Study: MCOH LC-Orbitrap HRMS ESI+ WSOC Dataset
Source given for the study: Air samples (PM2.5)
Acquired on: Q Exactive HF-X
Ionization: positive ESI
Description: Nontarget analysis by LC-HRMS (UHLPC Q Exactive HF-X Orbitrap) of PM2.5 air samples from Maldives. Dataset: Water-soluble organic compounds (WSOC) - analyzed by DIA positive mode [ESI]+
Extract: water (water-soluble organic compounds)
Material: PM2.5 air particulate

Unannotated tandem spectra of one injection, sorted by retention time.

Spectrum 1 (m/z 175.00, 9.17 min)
53.039 : 54
55.055 : 332
56.050 : 633
69.070 : 67
71.049 : 56
73.076 : 57
79.059 : 57
81.077 : 398
83.093 : 457
97.068 : 69
98.100 : 76
100.116 : 156
114.091 : 97
116.107 : 206
138.128 : 999
139.131 : 106

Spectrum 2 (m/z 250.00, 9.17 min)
55.055 : 214
56.050 : 258
83.093 : 70
85.072 : 475
114.091 : 82
138.128 : 984
139.131 : 101
196.170 : 999
197.173 : 125
214.180 : 46

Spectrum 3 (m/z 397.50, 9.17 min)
53.039 : 82
55.018 : 88
55.055 : 302
56.050 : 217
59.061 : 999
65.039 : 67
67.054 : 111
71.049 : 64
79.059 : 238
81.077 : 355
83.057 : 68
83.093 : 172
87.050 : 83
91.059 : 228
93.074 : 68
95.053 : 125
97.068 : 60
98.100 : 61
100.116 : 118
105.071 : 97
115.054 : 93
128.062 : 65
138.128 : 118
196.170 : 513
197.173 : 74
198.185 : 773
199.189 : 103
214.180 : 67

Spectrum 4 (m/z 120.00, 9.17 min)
50.016 : 41
53.003 : 63
53.039 : 79
55.018 : 99
55.055 : 999
56.050 : 388
58.065 : 116
59.073 : 65
60.045 : 164
65.039 : 67
67.054 : 101
69.070 : 57
79.059 : 148
81.077 : 82
83.093 : 282
91.059 : 103
95.053 : 71
97.068 : 52
100.079 : 55
105.046 : 46
109.076 : 86
118.086 : 47

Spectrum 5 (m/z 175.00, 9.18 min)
53.039 : 43
55.055 : 301
56.050 : 620
69.070 : 64
71.049 : 53
73.076 : 54
79.059 : 57
81.077 : 371
83.093 : 437
97.068 : 69
98.100 : 90
100.116 : 135
114.091 : 88
116.107 : 203
138.128 : 999
139.131 : 102

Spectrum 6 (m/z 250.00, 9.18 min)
55.055 : 208
56.050 : 264
83.093 : 76
85.072 : 493
114.091 : 88
138.128 : 983
139.131 : 92
196.170 : 999
197.173 : 130
214.180 : 58

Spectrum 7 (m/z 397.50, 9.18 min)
53.039 : 83
55.018 : 87
55.055 : 306
56.050 : 218
59.061 : 999
65.039 : 69
67.054 : 115
71.049 : 63
79.059 : 235
81.077 : 347
83.057 : 59
83.093 : 170
87.050 : 69
91.059 : 214
93.074 : 70
95.053 : 118
98.100 : 60
99.047 : 63
100.116 : 105
105.071 : 92
115.054 : 87
128.062 : 57
138.128 : 123
196.170 : 503
197.173 : 74
198.185 : 675
199.189 : 88
214.180 : 64

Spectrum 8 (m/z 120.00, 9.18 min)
50.016 : 45
51.023 : 41
53.003 : 55
53.039 : 81
55.018 : 101
55.055 : 999
56.050 : 389
58.029 : 45
58.065 : 100
59.073 : 63
60.045 : 168
65.039 : 68
67.054 : 106
69.070 : 51
79.059 : 172
81.077 : 81
83.093 : 289
91.059 : 111
95.054 : 75
97.068 : 54
100.079 : 69
105.046 : 48
109.076 : 92
118.086 : 40

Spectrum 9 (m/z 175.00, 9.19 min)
53.039 : 54
55.055 : 344
56.050 : 639
69.070 : 59
71.049 : 54
79.059 : 57
81.077 : 335
83.093 : 416
97.068 : 67
98.100 : 108
100.116 : 138
114.091 : 87
116.107 : 198
138.128 : 999
139.131 : 99

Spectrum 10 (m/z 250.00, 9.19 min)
53.039 : 41
55.055 : 266
56.050 : 284
81.077 : 41
83.093 : 73
85.072 : 487
114.091 : 83
138.128 : 999
139.131 : 95
196.170 : 942
197.173 : 126
214.180 : 50

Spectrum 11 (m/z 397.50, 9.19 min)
53.039 : 80
55.018 : 86
55.055 : 281
56.050 : 204
59.061 : 999
65.039 : 67
67.054 : 111
71.049 : 62
79.059 : 225
81.077 : 301
83.057 : 64
83.093 : 150
87.050 : 59
91.059 : 215
93.074 : 70
95.053 : 120
98.100 : 71
99.047 : 64
100.116 : 96
105.071 : 99
115.054 : 88
128.062 : 62
138.128 : 113
196.170 : 508
197.173 : 77
198.185 : 649
199.189 : 82
214.180 : 65

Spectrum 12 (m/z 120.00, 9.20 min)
50.015 : 45
53.003 : 58
53.039 : 82
55.018 : 106
55.055 : 999
56.050 : 380
56.058 : 50
58.029 : 41
58.065 : 95
59.073 : 57
60.045 : 167
65.039 : 69
67.054 : 107
69.070 : 52
79.059 : 174
81.077 : 89
83.093 : 283
91.059 : 107
95.053 : 78
97.068 : 51
100.079 : 67
105.046 : 51
109.076 : 85

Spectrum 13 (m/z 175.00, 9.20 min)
53.039 : 57
55.055 : 380
56.050 : 704
69.070 : 63
71.049 : 62
73.076 : 45
79.059 : 57
81.077 : 356
83.093 : 480
97.068 : 68
98.100 : 166
100.116 : 131
114.091 : 92
116.107 : 219
138.128 : 999
139.131 : 99

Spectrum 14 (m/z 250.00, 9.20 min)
53.039 : 41
55.055 : 250
56.050 : 260
81.077 : 40
83.093 : 77
85.072 : 507
114.091 : 83
138.128 : 999
139.131 : 98
196.170 : 970
197.173 : 124
214.180 : 56
226.180 : 47

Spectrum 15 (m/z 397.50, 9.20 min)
53.039 : 87
55.018 : 92
55.055 : 289
56.050 : 206
59.061 : 999
65.039 : 74
67.054 : 128
71.049 : 63
79.059 : 247
81.077 : 336
83.057 : 74
83.093 : 168
91.059 : 261
93.074 : 82
95.053 : 137
97.068 : 66
98.100 : 89
99.047 : 81
100.116 : 116
105.071 : 110
115.054 : 104
128.062 : 77
138.128 : 128
196.170 : 601
197.173 : 92
198.185 : 755
199.189 : 98
214.180 : 81

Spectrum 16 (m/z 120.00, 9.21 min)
50.016 : 41
53.003 : 56
53.039 : 84
55.018 : 101
55.055 : 999
56.050 : 375
56.058 : 48
58.029 : 45
58.065 : 96
59.073 : 58
60.045 : 179
65.039 : 70
67.054 : 108
69.070 : 56
79.059 : 180
81.077 : 92
83.093 : 295
91.059 : 122
95.053 : 77
97.068 : 57
100.079 : 70
105.046 : 52
109.076 : 90
118.086 : 43

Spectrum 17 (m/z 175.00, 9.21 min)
53.039 : 71
55.055 : 378
56.050 : 679
69.070 : 63
71.049 : 55
79.059 : 69
81.077 : 347
83.093 : 469
97.068 : 70
98.100 : 191
100.116 : 123
114.091 : 89
116.107 : 225
138.128 : 999
139.131 : 90

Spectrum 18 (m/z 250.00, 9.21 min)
55.055 : 254
56.050 : 273
81.077 : 43
83.093 : 82
85.072 : 511
114.091 : 86
138.128 : 999
139.131 : 91
196.170 : 937
197.173 : 123
214.180 : 53
226.180 : 72

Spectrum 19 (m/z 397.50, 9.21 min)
53.039 : 98
55.018 : 97
55.055 : 295
56.050 : 204
59.061 : 999
65.039 : 69
67.054 : 125
71.049 : 70
79.059 : 244
81.077 : 316
83.057 : 74
83.093 : 156
91.059 : 265
93.074 : 79
95.054 : 139
97.068 : 66
98.100 : 88
99.047 : 74
100.116 : 105
105.071 : 113
109.065 : 65
115.054 : 109
128.062 : 81
138.128 : 112
196.170 : 509
197.173 : 78
198.185 : 677
199.189 : 93

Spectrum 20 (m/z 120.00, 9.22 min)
50.016 : 48
51.023 : 41
53.003 : 58
53.039 : 89
55.018 : 105
55.055 : 999
56.050 : 386
56.058 : 48
58.065 : 106
59.073 : 63
60.045 : 171
65.039 : 77
67.054 : 107
69.070 : 60
79.059 : 173
81.077 : 91
83.093 : 282
91.059 : 122
95.054 : 85
97.068 : 57
100.079 : 68
105.046 : 56
109.076 : 95
118.086 : 41

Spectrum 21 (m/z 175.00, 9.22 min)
53.039 : 57
55.055 : 376
56.050 : 673
69.070 : 57
71.049 : 55
73.076 : 47
79.059 : 63
81.077 : 360
83.093 : 486
97.068 : 65
98.100 : 239
100.116 : 123
114.091 : 85
116.107 : 252
138.128 : 999
139.131 : 88

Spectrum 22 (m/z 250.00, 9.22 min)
53.039 : 43
55.055 : 253
56.050 : 281
81.077 : 49
83.093 : 90
85.072 : 528
114.091 : 87
138.128 : 999
139.131 : 100
196.170 : 963
197.173 : 122
214.180 : 57
226.180 : 91

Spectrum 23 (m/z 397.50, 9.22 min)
53.039 : 99
55.018 : 99
55.055 : 297
56.050 : 202
59.061 : 999
65.039 : 77
67.054 : 128
69.034 : 60
71.049 : 69
79.059 : 256
81.077 : 313
83.057 : 77
83.093 : 153
91.059 : 275
93.074 : 82
95.054 : 141
97.068 : 68
98.100 : 86
99.047 : 74
100.116 : 104
105.071 : 116
115.054 : 107
128.062 : 77
138.128 : 109
196.170 : 459
197.173 : 64
198.185 : 615
199.189 : 80

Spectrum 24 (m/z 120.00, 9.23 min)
53.003 : 54
53.039 : 88
55.018 : 105
55.055 : 999
56.050 : 354
56.058 : 48
58.065 : 97
59.073 : 50
60.045 : 167
65.039 : 66
67.054 : 112
69.070 : 58
79.059 : 170
81.077 : 95
83.093 : 289
91.059 : 125
95.053 : 80
97.068 : 52
100.079 : 66
105.046 : 59
109.076 : 80
118.086 : 40

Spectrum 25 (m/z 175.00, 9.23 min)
53.039 : 75
55.055 : 411
56.050 : 689
69.070 : 64
71.049 : 60
79.059 : 74
81.077 : 369
83.093 : 490
97.068 : 69
98.100 : 249
100.115 : 126
114.091 : 84
116.107 : 260
138.128 : 999
139.131 : 91

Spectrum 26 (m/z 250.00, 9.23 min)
53.039 : 44
55.055 : 244
56.050 : 248
79.059 : 42
81.077 : 54
83.093 : 92
85.072 : 546
98.100 : 45
114.091 : 85
138.128 : 999
139.131 : 98
196.170 : 928
197.173 : 121
214.180 : 65
226.180 : 110

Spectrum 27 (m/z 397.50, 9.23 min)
53.039 : 101
55.018 : 100
55.055 : 306
56.050 : 200
59.061 : 999
65.039 : 86
67.054 : 136
71.049 : 66
79.059 : 258
81.077 : 309
83.057 : 80
83.093 : 149
91.059 : 275
93.074 : 86
95.053 : 153
97.068 : 72
98.100 : 85
99.047 : 76
100.116 : 105
105.071 : 119
109.065 : 66
115.054 : 106
128.062 : 77
138.128 : 103
196.170 : 477
197.173 : 69
198.185 : 621
199.189 : 76

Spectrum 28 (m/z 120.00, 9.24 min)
50.016 : 43
53.003 : 51
53.039 : 85
55.018 : 100
55.055 : 999
56.050 : 360
56.058 : 47
58.065 : 89
59.073 : 54
60.045 : 165
65.039 : 65
67.054 : 108
69.070 : 55
79.059 : 183
81.077 : 86
83.093 : 283
91.059 : 118
95.053 : 86
97.068 : 52
100.079 : 60
105.046 : 51
109.076 : 80
118.086 : 42

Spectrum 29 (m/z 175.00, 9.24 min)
53.039 : 67
55.055 : 413
56.050 : 700
69.070 : 71
71.049 : 56
73.076 : 41
79.059 : 63
81.077 : 351
83.093 : 490
97.068 : 70
98.100 : 236
100.116 : 128
114.091 : 95
116.107 : 247
138.128 : 999
139.131 : 103

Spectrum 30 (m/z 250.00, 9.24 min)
53.039 : 42
55.055 : 236
56.050 : 241
79.059 : 41
81.077 : 52
83.093 : 91
85.072 : 538
98.100 : 52
114.091 : 79
138.128 : 999
139.131 : 101
196.170 : 935
197.173 : 119
214.180 : 65
226.180 : 113

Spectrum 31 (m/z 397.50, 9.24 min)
53.039 : 98
55.018 : 102
55.055 : 290
56.050 : 193
59.061 : 999
65.039 : 80
67.054 : 131
71.049 : 68
79.059 : 251
81.077 : 295
83.057 : 80
83.093 : 140
91.059 : 291
93.074 : 87
95.053 : 144
97.068 : 74
98.100 : 79
99.047 : 77
100.116 : 107
105.071 : 122
115.054 : 110
128.062 : 82
138.128 : 107
196.170 : 505
197.173 : 67
198.185 : 577
199.189 : 72
236.164 : 70

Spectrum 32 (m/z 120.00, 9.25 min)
53.003 : 56
53.039 : 90
55.018 : 112
55.055 : 999
56.050 : 348
56.058 : 45
58.065 : 91
59.073 : 51
60.045 : 167
65.039 : 72
67.054 : 117
69.070 : 60
79.059 : 188
81.077 : 95
83.093 : 304
91.059 : 130
95.053 : 81
97.068 : 58
100.079 : 71
105.046 : 58
109.076 : 74

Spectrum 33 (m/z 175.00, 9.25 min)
53.039 : 57
55.055 : 385
56.050 : 690
69.070 : 68
71.049 : 57
79.059 : 62
81.077 : 326
83.093 : 476
97.068 : 55
98.100 : 216
100.116 : 109
114.091 : 83
116.107 : 210
138.128 : 999
139.131 : 100

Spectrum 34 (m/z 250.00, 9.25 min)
53.039 : 49
55.055 : 274
56.050 : 255
58.065 : 41
79.059 : 41
81.077 : 60
83.093 : 99
85.072 : 540
98.100 : 56
114.091 : 74
138.128 : 999
139.131 : 105
196.170 : 965
197.173 : 130
214.180 : 64
226.180 : 118

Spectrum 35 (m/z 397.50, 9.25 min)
53.039 : 92
55.018 : 109
55.055 : 292
56.050 : 191
59.061 : 999
65.039 : 84
67.054 : 138
69.034 : 65
71.049 : 68
79.059 : 248
81.077 : 264
83.057 : 79
83.093 : 128
87.050 : 65
91.059 : 271
93.074 : 81
95.054 : 135
97.068 : 69
98.100 : 68
99.047 : 66
100.116 : 100
105.071 : 116
109.065 : 64
115.054 : 112
128.062 : 80
138.128 : 94
196.170 : 422
198.185 : 424

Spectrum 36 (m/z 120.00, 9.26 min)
50.016 : 45
53.003 : 52
53.039 : 89
55.018 : 104
55.055 : 999
56.050 : 343
58.029 : 41
58.065 : 97
59.073 : 52
60.045 : 178
65.039 : 66
67.054 : 113
69.070 : 60
79.059 : 186
81.077 : 82
83.093 : 298
91.059 : 117
95.053 : 80
97.068 : 58
100.079 : 69
105.046 : 59
109.076 : 74
118.086 : 44

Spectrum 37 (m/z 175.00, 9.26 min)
53.039 : 58
55.055 : 354
56.050 : 693
69.070 : 68
71.049 : 64
79.059 : 49
81.077 : 260
83.093 : 449
97.068 : 70
98.100 : 206
100.116 : 91
114.091 : 76
116.107 : 195
138.128 : 999
139.131 : 88

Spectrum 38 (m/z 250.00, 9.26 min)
53.039 : 42
55.055 : 257
56.050 : 248
58.065 : 57
79.059 : 42
81.077 : 53
83.093 : 116
85.072 : 564
98.100 : 61
114.091 : 84
138.128 : 999
139.131 : 99
196.170 : 925
197.173 : 131
214.180 : 66
226.180 : 101

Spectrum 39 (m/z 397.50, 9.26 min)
53.039 : 90
55.018 : 103
55.055 : 287
56.050 : 186
59.061 : 999
65.039 : 78
67.054 : 134
71.049 : 69
79.059 : 244
81.077 : 261
83.057 : 77
83.093 : 127
87.050 : 73
89.066 : 101
91.059 : 274
93.074 : 85
95.053 : 142
97.068 : 68
99.047 : 70
100.116 : 117
105.071 : 114
109.065 : 65
115.054 : 104
128.062 : 82
133.086 : 75
138.128 : 100
196.170 : 451
198.185 : 370

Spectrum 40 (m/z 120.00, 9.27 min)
53.003 : 56
53.039 : 85
55.018 : 103
55.055 : 999
56.050 : 347
56.058 : 45
57.070 : 78
58.065 : 94
59.073 : 64
60.045 : 176
65.039 : 72
67.054 : 117
69.070 : 62
79.059 : 188
81.077 : 81
83.093 : 307
91.059 : 125
95.053 : 87
97.068 : 51
100.079 : 75
105.046 : 53
109.076 : 67
118.086 : 41

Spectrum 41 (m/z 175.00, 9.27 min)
53.039 : 52
55.055 : 356
56.050 : 686
58.065 : 42
69.070 : 67
71.049 : 59
73.076 : 40
79.059 : 44
81.077 : 241
83.093 : 414
97.068 : 72
98.100 : 163
100.115 : 81
114.091 : 95
116.107 : 161
138.128 : 999
139.131 : 94

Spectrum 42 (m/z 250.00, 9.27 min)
53.039 : 42
55.055 : 282
56.050 : 264
58.065 : 71
79.059 : 45
81.077 : 60
83.093 : 117
85.072 : 582
98.100 : 63
114.091 : 76
138.128 : 999
139.131 : 97
196.170 : 921
197.173 : 126
214.180 : 62
226.180 : 94

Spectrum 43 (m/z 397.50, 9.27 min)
53.039 : 84
55.018 : 96
55.055 : 272
56.050 : 184
59.061 : 999
65.039 : 72
67.054 : 125
79.059 : 232
81.077 : 238
83.057 : 73
83.093 : 126
85.072 : 63
87.050 : 81
89.066 : 190
91.059 : 249
93.074 : 76
95.054 : 136
97.068 : 71
99.048 : 70
100.116 : 130
105.071 : 112
115.054 : 106
128.062 : 75
133.086 : 146
138.128 : 101
196.170 : 496
198.185 : 326
236.165 : 64

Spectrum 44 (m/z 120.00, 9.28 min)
50.016 : 43
53.003 : 69
53.039 : 87
55.018 : 98
55.055 : 999
56.050 : 334
56.058 : 47
57.070 : 286
58.065 : 100
59.073 : 57
60.045 : 176
65.039 : 68
67.054 : 107
69.070 : 54
74.096 : 73
79.059 : 180
81.077 : 93
83.093 : 313
91.059 : 116
95.053 : 92
97.068 : 52
100.079 : 67
105.046 : 54
109.076 : 59
118.086 : 43

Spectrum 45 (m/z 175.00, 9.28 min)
53.039 : 46
55.055 : 343
56.050 : 666
58.065 : 47
69.070 : 73
71.049 : 53
81.077 : 211
83.093 : 409
97.068 : 68
98.100 : 139
100.116 : 77
114.091 : 83
116.107 : 137
138.128 : 999
139.131 : 96

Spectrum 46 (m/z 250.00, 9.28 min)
53.039 : 45
55.055 : 278
56.050 : 260
58.065 : 89
81.077 : 55
83.093 : 123
85.072 : 580
98.100 : 60
114.091 : 78
138.128 : 999
139.131 : 101
196.170 : 902
197.173 : 129
214.180 : 61
226.180 : 81

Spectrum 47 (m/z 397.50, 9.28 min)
53.039 : 82
55.018 : 95
55.055 : 270
56.050 : 180
59.061 : 999
65.039 : 70
67.054 : 129
71.049 : 68
79.059 : 239
81.077 : 230
83.057 : 67
83.093 : 133
87.050 : 102
89.066 : 350
91.059 : 261
93.074 : 75
95.053 : 133
97.068 : 75
100.116 : 144
103.041 : 108
105.071 : 119
115.054 : 106
128.062 : 79
133.086 : 274
138.128 : 96
177.112 : 82
196.170 : 484
198.185 : 278

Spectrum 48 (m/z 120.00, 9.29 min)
50.016 : 45
51.023 : 41
53.003 : 92
53.039 : 90
55.018 : 92
55.055 : 999
56.050 : 323
56.058 : 53
57.070 : 705
58.065 : 112
59.073 : 68
60.045 : 178
65.039 : 73
67.054 : 107
69.070 : 49
74.096 : 176
79.059 : 190
81.077 : 90
83.093 : 274
91.059 : 138
95.053 : 92
97.068 : 50
100.079 : 67
105.046 : 53
109.076 : 56
118.086 : 55

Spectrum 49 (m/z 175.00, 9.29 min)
53.039 : 45
55.055 : 314
56.050 : 638
58.065 : 48
69.070 : 60
71.049 : 53
73.076 : 43
81.077 : 172
83.093 : 383
97.068 : 63
98.100 : 129
100.116 : 67
114.091 : 80
116.107 : 135
138.128 : 999
139.131 : 104

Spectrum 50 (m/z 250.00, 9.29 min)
53.039 : 44
55.055 : 278
56.050 : 247
58.065 : 85
79.059 : 42
81.077 : 52
83.093 : 122
85.072 : 614
98.100 : 58
114.091 : 79
138.128 : 999
139.131 : 101
196.170 : 928
197.173 : 122
214.180 : 55
226.180 : 88

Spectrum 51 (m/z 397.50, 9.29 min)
53.039 : 77
55.018 : 80
55.055 : 241
56.050 : 152
59.061 : 999
65.039 : 59
67.054 : 109
79.059 : 190
81.077 : 183
83.093 : 116
87.050 : 95
89.066 : 648
91.059 : 216
93.074 : 73
95.053 : 109
97.068 : 64
100.116 : 147
103.041 : 117
105.071 : 95
115.054 : 77
128.062 : 62
130.159 : 86
133.086 : 494
138.128 : 78
177.112 : 135
196.170 : 450
198.185 : 193
349.183 : 62
